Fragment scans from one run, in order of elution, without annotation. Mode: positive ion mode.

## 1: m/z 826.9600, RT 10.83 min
818.2457 (5),
810.5757 (4),
809.2209 (68),
808.3044 (100),
804.9645 (10),
797.2774 (7),
796.1264 (14),
794.1650 (10),
791.1500 (6),
790.1206 (10),
783.3337 (8),
782.1187 (24),
781.3550 (9),
773.5010 (12),
772.3223 (13),
764.3010 (6),
761.1779 (6),
758.8561 (5),
754.9250 (4),
751.9393 (8),
748.6693 (5),
747.7222 (6),
747.0244 (6),
746.2041 (9),
727.4061 (4),
715.9203 (5),
699.2229 (5),
684.3810 (5),
682.3481 (10),
681.0695 (6),
623.1027 (7),
603.9471 (4),
590.3679 (4),
539.5859 (4),
534.3300 (4),
378.1187 (4)

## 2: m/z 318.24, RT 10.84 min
309.1999 (3),
302.9831 (2),
302.1274 (2),
301.1732 (42),
300.1113 (100),
290.1001 (7),
289.1454 (26),
288.1494 (3),
287.1444 (3),
286.1100 (3),
283.1502 (5),
282.0881 (4),
276.1151 (5),
274.9239 (3),
274.1189 (12),
273.0732 (9),
272.1153 (10),
271.2557 (6),
260.1787 (2),
259.0961 (2),
258.0346 (6),
256.2649 (4),
255.3077 (3),
241.1495 (6),
235.1422 (3),
229.1643 (29),
221.0402 (6),
215.0545 (3),
214.1276 (2),
213.1688 (2),
201.0802 (3),
199.1744 (3),
173.1229 (5),
163.1102 (3),
159.1301 (3),
133.0274 (4)

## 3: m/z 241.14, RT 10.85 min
225.8417 (3),
224.1176 (16),
223.0212 (100),
222.1298 (2),
213.0649 (12),
211.1015 (3),
209.0786 (5),
205.0606 (13),
200.0345 (3),
199.1649 (5),
197.0366 (3),
196.0123 (3),
195.0920 (10),
185.1641 (4),
183.0235 (2),
181.0744 (6),
166.8879 (4),
162.0762 (3),
157.0527 (3)

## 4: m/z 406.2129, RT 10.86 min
396.9778 (2),
389.0323 (17),
388.1003 (100),
378.1115 (3),
377.3082 (14),
376.2167 (72),
371.2208 (5),
370.2273 (13),
364.2760 (3),
362.1575 (9),
360.0927 (12),
353.0563 (3),
352.2483 (7),
346.1353 (5),
344.1535 (10),
340.1385 (2),
334.3076 (3),
324.1834 (3),
322.2677 (4),
318.2094 (3),
309.2800 (3),
308.1448 (29),
289.2422 (2),
274.2598 (2),
262.2607 (4),
260.1655 (5),
244.1526 (4),
236.1378 (4),
234.1523 (7),
226.1260 (4),
216.1633 (10),
185.1427 (3),
166.0168 (3),
151.9301 (6),
149.9012 (5),
144.9450 (2)

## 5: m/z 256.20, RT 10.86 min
242.0269 (3),
239.0214 (12),
238.1486 (42),
229.1996 (6),
228.0523 (4),
224.0417 (3),
220.0752 (3),
214.0391 (5),
213.0508 (4),
212.0100 (5),
210.1479 (8),
209.0669 (100),
191.1424 (2),
182.0995 (2),
156.1266 (3),
130.1122 (3)

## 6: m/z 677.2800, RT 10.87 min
668.5033 (14),
667.6637 (16),
660.0042 (12),
659.1832 (100),
658.4160 (34),
648.1865 (3),
647.1230 (7),
646.3214 (4),
645.3488 (3),
642.2391 (6),
641.0481 (80),
640.2773 (8),
637.6301 (9),
634.1024 (3),
633.1138 (16),
632.1102 (7),
631.2223 (5),
623.1746 (4),
622.4841 (3),
618.1469 (3),
616.2493 (5),
615.1783 (8),
614.3372 (8),
613.1638 (4),
609.4744 (3),
597.4022 (5),
589.4628 (4),
584.1669 (3),
571.3234 (3),
544.2756 (5),
524.9461 (3),
446.8777 (5),
440.2142 (3),
416.2438 (3),
394.0251 (3),
257.9583 (3)

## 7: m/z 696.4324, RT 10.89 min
687.1215 (6),
679.1544 (100),
678.1210 (45),
666.2881 (4),
665.2061 (2),
661.0740 (6),
660.2067 (6),
653.1452 (3),
652.2266 (12),
651.1348 (3),
650.1862 (3),
641.8676 (4),
635.9321 (2),
635.0676 (2),
634.1565 (5),
617.3218 (4),
591.1252 (3),
529.2310 (5),
459.1917 (2),
309.2017 (7),
265.1212 (3)

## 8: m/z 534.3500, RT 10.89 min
525.7886 (6),
525.0156 (4),
517.1754 (100),
516.2131 (88),
506.1864 (5),
502.0684 (8),
501.3355 (3),
499.0641 (7),
498.1553 (18),
492.3458 (3),
491.2252 (12),
490.4162 (13),
489.4318 (4),
488.2143 (4),
481.3138 (3),
474.2768 (5),
473.2063 (8),
472.2926 (6),
471.1172 (3),
470.3789 (3),
461.1215 (3),
458.2514 (3),
456.1123 (2),
446.2184 (2),
430.2610 (3),
424.2584 (3),
418.2173 (3),
409.1118 (4),
408.2078 (3),
407.1952 (2),
406.1305 (5),
405.3510 (3),
353.1361 (3),
339.1478 (3),
292.2182 (3),
280.1401 (5)

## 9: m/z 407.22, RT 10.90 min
397.7766 (9),
390.1418 (22),
389.0979 (100),
388.3272 (9),
379.1843 (4),
378.1549 (17),
377.3010 (20),
376.1017 (8),
375.0740 (7),
372.3040 (9),
371.1411 (17),
365.2265 (3),
363.9361 (4),
363.0718 (9),
362.1670 (5),
361.0320 (12),
349.1610 (2),
348.1794 (4),
347.1208 (6),
345.1300 (5),
343.2675 (4),
334.1171 (4),
325.0874 (3),
317.2014 (2),
310.1626 (4),
309.1349 (8),
308.1794 (5),
303.1584 (3),
293.2106 (5),
287.1984 (4),
280.0774 (4),
274.1456 (3),
273.0334 (3),
241.1848 (3),
207.1756 (3),
152.0688 (3)

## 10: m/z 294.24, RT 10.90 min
284.9390 (4),
280.2632 (3),
277.1157 (16),
276.0696 (100),
273.7764 (3),
267.0654 (3),
266.0925 (7),
263.0339 (2),
262.0483 (3),
259.1890 (4),
258.1896 (6),
252.2607 (4),
251.1913 (2),
250.1067 (11),
249.0201 (5),
248.1559 (15),
234.0976 (10),
232.0644 (5),
230.9680 (2),
230.1144 (3),
208.1952 (3),
180.0732 (16),
166.1513 (7),
111.9139 (3)

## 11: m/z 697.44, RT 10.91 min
680.2186 (100),
679.1787 (41),
667.0010 (3),
662.1109 (5),
661.2392 (4),
654.2629 (3),
653.2606 (5),
649.3267 (2),
636.4392 (4),
635.2379 (5),
609.3538 (3),
309.9420 (2)

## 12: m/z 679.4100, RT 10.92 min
670.1624 (10),
663.6147 (2),
663.0494 (5),
662.0203 (18),
661.1098 (100),
660.2571 (4),
656.9813 (5),
652.0508 (2),
651.5383 (3),
648.3477 (3),
647.7694 (4),
647.2138 (3),
643.2606 (19),
642.5962 (4),
641.2689 (3),
635.3691 (21),
634.4663 (9),
625.8822 (2),
624.9490 (5),
622.2427 (4),
618.1013 (4),
617.2376 (11),
614.9626 (2),
607.3785 (2),
602.2918 (3),
600.1791 (4),
599.2620 (4),
591.1636 (4),
566.4931 (2),
529.2339 (4),
521.2361 (3),
519.4630 (3),
510.6743 (2),
495.1187 (2),
443.2790 (3),
353.1679 (6)

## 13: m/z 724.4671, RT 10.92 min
715.8891 (4),
714.8467 (10),
707.0941 (13),
706.2278 (100),
703.2761 (5),
700.6826 (3),
697.3264 (3),
696.7108 (3),
696.0552 (4),
694.4406 (3),
693.3946 (4),
692.7640 (8),
692.1437 (8),
689.0776 (2),
688.2571 (26),
680.2516 (23),
679.1948 (59),
677.7999 (4),
670.0931 (3),
665.9884 (2),
663.1017 (3),
662.1572 (6),
652.1012 (3),
643.5027 (5),
642.5674 (2),
641.3119 (3),
636.3473 (2),
634.4810 (3),
591.2542 (5),
579.2459 (2),
563.1254 (2),
547.3949 (2),
529.1724 (5),
485.1778 (2),
309.1438 (5),
221.0700 (3)

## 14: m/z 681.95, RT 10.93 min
673.4628 (10),
672.2595 (5),
667.1742 (3),
665.2520 (9),
664.1591 (100),
663.1198 (97),
650.2455 (3),
649.2363 (5),
647.1922 (3),
646.3069 (9),
645.2388 (13),
638.2373 (17),
637.1772 (17),
636.2005 (6),
635.0139 (7),
633.3328 (3),
628.3090 (7),
620.2830 (11),
619.3295 (7),
618.4570 (5),
617.2414 (6),
601.1673 (3),
595.8654 (3),
564.1966 (3),
562.4953 (3),
560.5438 (3),
558.5276 (3),
552.3145 (3),
543.2416 (3),
526.2389 (3),
496.6821 (3),
487.3987 (3),
478.1437 (4),
446.1804 (4),
416.8770 (4),
391.0921 (3)

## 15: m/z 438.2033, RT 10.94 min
421.1439 (6),
420.1501 (17),
419.2515 (2),
408.2028 (2),
402.2454 (2),
394.1705 (5),
377.2991 (14),
376.2435 (100),
358.1977 (3),
341.3139 (3),
340.2037 (24),
260.2109 (9),
242.1314 (5)

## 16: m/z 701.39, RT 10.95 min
692.7854 (9),
692.2595 (11),
691.7085 (5),
689.3702 (6),
686.6315 (4),
684.4635 (5),
683.9193 (31),
683.0691 (100),
678.8448 (5),
674.1487 (6),
673.2657 (6),
671.4746 (4),
670.5538 (5),
666.0091 (9),
665.2544 (16),
659.5478 (3),
658.1794 (4),
657.1484 (16),
655.1602 (9),
654.6064 (3),
647.6365 (5),
639.2960 (6),
619.2789 (8),
615.1795 (4),
613.3588 (4),
607.0096 (4),
606.0732 (4),
605.2064 (3),
600.9308 (3),
594.8859 (3),
567.3658 (3),
559.8242 (3),
558.3620 (3),
513.2575 (3),
459.3380 (3),
423.0209 (3)

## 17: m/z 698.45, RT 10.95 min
688.6331 (6),
682.2272 (3),
681.2802 (100),
680.2522 (61),
679.3943 (3),
675.2275 (2),
670.7911 (3),
670.1237 (2),
668.0853 (2),
663.1611 (6),
662.5906 (9),
655.2390 (7),
654.3137 (10),
653.5785 (6),
652.9194 (3),
652.2431 (3),
645.3151 (5),
643.8395 (2),
637.4420 (7),
636.3317 (4),
621.0687 (3),
599.2342 (3),
598.2442 (4),
571.3005 (2),
531.2332 (2),
461.2400 (2),
445.2577 (3),
441.3901 (2),
353.8633 (3),
327.0906 (2)

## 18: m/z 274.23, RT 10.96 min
264.7285 (2),
259.3098 (3),
257.0594 (22),
256.0431 (67),
246.0630 (12),
245.1643 (6),
244.1264 (4),
242.0546 (4),
239.0703 (2),
238.1877 (5),
232.0102 (7),
231.1825 (3),
230.1449 (11),
229.1795 (2),
228.1469 (17),
225.1865 (6),
218.1834 (3),
216.0990 (3),
215.0788 (100),
214.1839 (29),
202.1773 (4),
188.1701 (4),
183.0946 (33),
182.1312 (10),
161.1246 (6),
160.1824 (3),
147.9952 (3),
133.0216 (2),
114.9287 (25),
113.9879 (54)

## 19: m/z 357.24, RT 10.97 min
349.3092 (9),
341.1586 (3),
340.0897 (67),
339.1151 (100),
338.2561 (20),
331.3103 (4),
330.2816 (3),
329.0945 (6),
326.9509 (4),
324.9413 (6),
322.2649 (6),
321.1406 (11),
315.0804 (4),
314.2904 (4),
313.7043 (4),
313.1288 (9),
312.1170 (13),
311.1006 (15),
300.9284 (3),
300.0351 (15),
299.1018 (4),
297.1143 (10),
296.0326 (7),
295.1814 (9),
293.0431 (5),
290.1682 (3),
271.3047 (4),
269.2220 (4),
268.0229 (3),
257.0984 (4),
245.2508 (3),
239.1685 (4),
231.0465 (3),
224.2697 (3),
217.0399 (3),
206.1962 (3)

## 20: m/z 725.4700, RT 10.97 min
716.8368 (6),
715.0661 (3),
714.0132 (5),
713.0168 (3),
708.0400 (30),
707.0856 (100),
706.2940 (5),
698.4743 (4),
693.4025 (3),
690.3479 (4),
689.0289 (23),
684.6856 (3),
682.3533 (4),
681.4114 (18),
680.2004 (37),
679.3766 (25),
663.0611 (13),
661.3948 (3),
649.0740 (3),
645.1671 (4),
636.0414 (3),
617.2377 (6),
611.8637 (3),
601.4607 (3),
600.1181 (3),
598.9434 (3),
520.1406 (3),
504.0959 (3),
472.2217 (5),
461.5177 (4),
460.1200 (4),
442.1647 (4),
389.0942 (3),
385.0960 (3),
288.9320 (4),
254.1811 (4)

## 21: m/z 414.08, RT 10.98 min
405.3389 (2),
404.6796 (4),
397.0264 (15),
396.0671 (100),
395.1645 (21),
384.1067 (3),
382.1749 (2),
379.1006 (8),
378.1101 (9),
370.1709 (7),
368.1273 (10),
361.0037 (2),
354.0268 (12),
353.1458 (3),
351.0813 (4),
350.0797 (2),
336.0641 (7),
286.1409 (22),
270.1848 (2),
268.1110 (72),
250.1821 (2),
240.2435 (4),
226.0562 (8),
224.1167 (3),
208.1478 (8),
185.9873 (5),
133.1725 (2)

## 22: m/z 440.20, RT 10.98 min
431.4315 (5),
422.9565 (20),
422.1909 (56),
421.3557 (7),
410.1838 (3),
409.1532 (3),
405.0713 (7),
404.1074 (10),
397.2590 (4),
396.2321 (9),
395.2346 (6),
394.3146 (6),
381.3084 (2),
380.3046 (2),
379.1539 (17),
378.2406 (100),
377.2042 (27),
376.2275 (4),
369.3365 (3),
348.2201 (3),
341.2012 (13),
340.2518 (22),
312.3456 (3),
260.2903 (8),
259.3091 (3),
244.0330 (2),
242.2146 (4)

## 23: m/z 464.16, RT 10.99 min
455.0936 (14),
447.0571 (20),
446.2049 (100),
445.1354 (36),
436.2201 (2),
434.4223 (2),
433.3976 (3),
432.2740 (4),
431.2071 (4),
429.1525 (14),
428.3216 (18),
427.2409 (6),
421.1478 (3),
420.0237 (10),
419.3189 (9),
418.3182 (7),
417.7993 (4),
416.8783 (42),
416.0142 (3),
415.2251 (2),
410.2726 (3),
405.2981 (3),
404.2327 (6),
403.3034 (4),
402.3891 (6),
401.1521 (2),
400.1971 (3),
393.2370 (2),
388.2773 (4),
373.9832 (2),
373.2916 (2),
356.3500 (2),
336.3085 (3),
320.1171 (2),
289.1385 (14)

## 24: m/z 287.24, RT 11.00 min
270.0782 (6),
269.0723 (14),
243.0734 (3),
241.0086 (3),
214.1357 (11),
142.0396 (100),
124.9376 (13),
86.0021 (2)

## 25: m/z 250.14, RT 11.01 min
241.0447 (2),
233.0332 (7),
232.0836 (100),
222.0431 (8),
220.2399 (2),
218.0888 (3),
208.0498 (4),
206.1057 (79),
205.1073 (3),
204.1230 (29),
194.0071 (3),
193.0607 (3),
188.1541 (3),
187.0931 (4),
180.0642 (5),
176.0925 (2),
162.0301 (2),
161.0463 (3),
160.1134 (3),
152.0891 (3),
137.9294 (33),
122.0208 (3)

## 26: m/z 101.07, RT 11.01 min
83.0319 (10),
72.8194 (5),
59.8244 (100),
58.8390 (30)

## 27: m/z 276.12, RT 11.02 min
259.0236 (17),
258.0155 (100),
257.1204 (5),
248.8710 (3),
248.1003 (11),
246.0521 (3),
245.0988 (2),
244.0344 (2),
240.0497 (4),
234.2360 (5),
233.0713 (4),
232.1853 (11),
231.0449 (8),
230.1320 (16),
220.2088 (3),
216.2310 (3),
214.1389 (4),
212.1585 (4),
205.9914 (3),
190.0742 (3),
188.1973 (3),
186.0994 (2),
175.9964 (7),
155.1594 (2),
147.1070 (2)

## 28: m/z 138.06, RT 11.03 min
121.0788 (19),
119.9079 (93),
110.0432 (28),
96.9395 (57),
95.9140 (100),
93.1081 (3),
69.0488 (3),
56.0028 (3)

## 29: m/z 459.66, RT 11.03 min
451.3213 (5),
450.1275 (4),
444.4144 (5),
443.1801 (4),
442.1619 (70),
441.1707 (100),
432.1854 (4),
431.1974 (6),
430.1294 (4),
429.1024 (8),
427.1631 (4),
424.0241 (13),
423.2294 (13),
422.4354 (2),
416.2158 (15),
415.1281 (18),
414.2056 (13),
413.1823 (9),
412.1515 (3),
405.8387 (3),
405.2272 (3),
400.1881 (5),
399.2598 (2),
398.2265 (5),
397.2415 (5),
396.1372 (4),
395.2209 (6),
389.2358 (3),
377.3514 (4),
370.1824 (3),
331.1649 (2),
317.0719 (3),
313.1462 (3),
276.1454 (2),
245.2642 (2)

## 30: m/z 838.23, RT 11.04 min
828.7221 (19),
821.1252 (7),
820.1637 (100),
819.3669 (47),
812.8101 (13),
808.2554 (6),
807.2553 (11),
802.1866 (15),
801.3710 (6),
797.6319 (5),
795.5752 (5),
794.1994 (28),
793.2053 (14),
792.1189 (10),
788.2386 (5),
786.0092 (7),
784.6704 (4),
776.2418 (13),
775.2438 (7),
767.1798 (3),
763.3912 (3),
758.3744 (7),
756.3353 (3),
736.1286 (6),
732.3430 (4),
722.2645 (7),
706.5589 (5),
695.7477 (6),
651.4826 (6),
637.1746 (7),
590.5558 (6),
555.2991 (5),
527.3634 (5),
514.1649 (4),
437.3195 (7),
381.0401 (5)

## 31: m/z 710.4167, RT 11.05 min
701.6659 (3),
700.6252 (3),
693.1895 (100),
692.1304 (45),
688.6502 (4),
678.9919 (3),
678.2203 (4),
675.1146 (18),
674.2458 (10),
667.2972 (3),
666.1744 (7),
665.5189 (6),
664.3599 (4),
660.2543 (3),
656.2034 (4),
648.0668 (8),
647.0248 (2),
605.3800 (2),
561.0964 (3),
543.3350 (2),
411.2114 (4),
376.2814 (2),
367.0783 (5),
322.9379 (2),
309.1588 (3),
279.0779 (2),
265.0871 (4)

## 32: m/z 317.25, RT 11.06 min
300.2122 (10),
299.0750 (56),
289.1042 (5),
287.1853 (23),
285.0957 (2),
283.1430 (4),
281.0596 (3),
275.1652 (5),
273.1244 (6),
271.0714 (6),
258.1632 (19),
257.2004 (48),
251.2101 (9),
225.1091 (5),
160.0828 (10),
158.0494 (100),
156.1041 (5),
140.9164 (3),
130.0441 (5),
128.0640 (8),
115.9225 (20),
114.9468 (4)

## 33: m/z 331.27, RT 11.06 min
314.2034 (48),
313.0616 (100),
303.0695 (4),
300.2710 (5),
299.0700 (3),
295.9274 (3),
295.0007 (6),
290.1563 (2),
289.1236 (5),
288.1054 (10),
287.1131 (8),
286.0904 (7),
285.1096 (15),
283.0484 (21),
275.2367 (37),
272.1228 (4),
271.2290 (4),
269.2321 (9),
268.0134 (5),
267.1074 (4),
259.1392 (5),
258.1208 (14),
257.2322 (98),
251.1561 (44),
243.1873 (4),
240.1375 (2),
209.2031 (2),
207.1782 (5),
186.1043 (4),
169.1129 (12),
159.0599 (3),
158.0049 (6),
156.1498 (4),
146.0833 (13),
112.0255 (7)

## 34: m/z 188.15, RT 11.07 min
173.0600 (4),
171.0630 (83),
170.0642 (100),
165.0867 (3),
160.0835 (16),
156.1164 (18),
152.0000 (5),
147.0462 (3),
145.9298 (15),
144.9944 (3),
142.0955 (17),
130.0913 (3),
129.1082 (3),
128.0431 (7),
125.8671 (26),
97.8954 (5),
84.0228 (5)

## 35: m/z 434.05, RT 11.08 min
425.0696 (2),
417.1668 (6),
416.0211 (100),
415.2265 (25),
402.0426 (2),
398.2353 (5),
397.0665 (3),
390.3300 (5),
389.1713 (4),
388.1928 (4),
387.2613 (2),
372.2870 (2),
329.1390 (2),
288.0912 (17)

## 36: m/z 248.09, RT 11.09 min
230.9574 (10),
229.9754 (100),
229.0612 (6),
220.1561 (8),
218.9666 (2),
210.1579 (2),
205.9473 (5),
205.1982 (4),
204.0738 (12),
203.1999 (3),
202.1910 (16),
192.1704 (4),
191.0454 (2),
190.0934 (3),
189.1295 (7),
188.0224 (24),
176.0069 (3),
174.1334 (4)

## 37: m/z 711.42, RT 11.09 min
702.2902 (8),
694.2684 (92),
693.1707 (100),
689.9770 (4),
689.3195 (5),
681.2928 (8),
680.2173 (5),
679.6600 (5),
678.8899 (6),
676.0907 (17),
675.2528 (21),
668.2340 (6),
667.2402 (25),
666.3015 (10),
665.4323 (7),
659.5830 (6),
657.8254 (4),
650.1550 (4),
649.2166 (8),
648.6381 (6),
633.1369 (3),
626.3901 (3),
603.2242 (4),
597.4136 (3),
588.6147 (3),
588.0546 (3),
584.2380 (9),
578.6554 (4),
569.3112 (3),
516.1229 (3),
468.0449 (3),
418.9836 (3),
357.8764 (4),
332.9410 (3),
251.1445 (4),
221.1211 (3)

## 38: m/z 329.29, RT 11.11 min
313.0426 (3),
312.1206 (45),
311.1020 (100),
301.0710 (6),
299.2104 (4),
297.0537 (2),
294.0848 (6),
293.2027 (17),
286.3401 (4),
285.0262 (11),
284.1737 (9),
283.1082 (15),
282.0528 (4),
281.0895 (3),
267.1729 (56),
265.1810 (7),
259.3081 (3),
258.2777 (3),
250.9469 (2),
247.1188 (5),
243.0768 (4),
242.1808 (12),
241.1203 (11),
229.2487 (3),
225.1472 (13),
219.1730 (3),
215.1536 (2),
212.0387 (2),
203.0521 (3),
198.1886 (3),
197.1205 (13),
154.1838 (17)

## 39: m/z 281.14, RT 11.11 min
264.0616 (16),
263.0753 (100),
262.2249 (12),
260.2658 (3),
253.8443 (2),
252.9708 (10),
248.9700 (5),
244.9968 (22),
238.9868 (6),
237.1260 (2),
236.0519 (4),
235.1317 (17),
234.1551 (3),
227.1514 (2),
225.1985 (4),
223.0533 (3),
221.0210 (5),
220.2765 (3),
219.1101 (14),
217.1485 (5),
207.1212 (3),
205.2010 (2),
199.0318 (3)

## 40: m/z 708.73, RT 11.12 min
691.1577 (63),
690.2263 (100),
689.5530 (6),
681.3101 (3),
677.9214 (10),
676.8959 (6),
673.1780 (20),
672.0952 (26),
671.2683 (4),
669.4894 (4),
665.4395 (6),
664.3740 (6),
663.7872 (4),
653.7451 (3),
652.0595 (2),
649.1588 (3),
647.3857 (3),
646.4568 (13),
645.5170 (2),
629.3320 (4),
626.3527 (4),
617.2064 (2),
613.0996 (3),
608.1716 (4),
596.7539 (2),
580.3313 (3),
563.1746 (3),
557.4007 (3),
547.4639 (3),
538.3007 (3),
485.2128 (3),
406.9185 (3),
356.3387 (2),
338.1207 (2),
336.0273 (3),
330.0994 (2)

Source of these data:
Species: Spheciospongia vesparium
Acquired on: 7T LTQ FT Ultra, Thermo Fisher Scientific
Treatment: inhalant reef water
Setting: near-shore hard bottom reef
Material: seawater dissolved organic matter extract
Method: reverse phase LC, positive ESI, FT-ICR
Study: MetaboLights MTBLS281 - GNPS Sponge exhalent seawater contains a unique chemical profile of dissolved organic matter
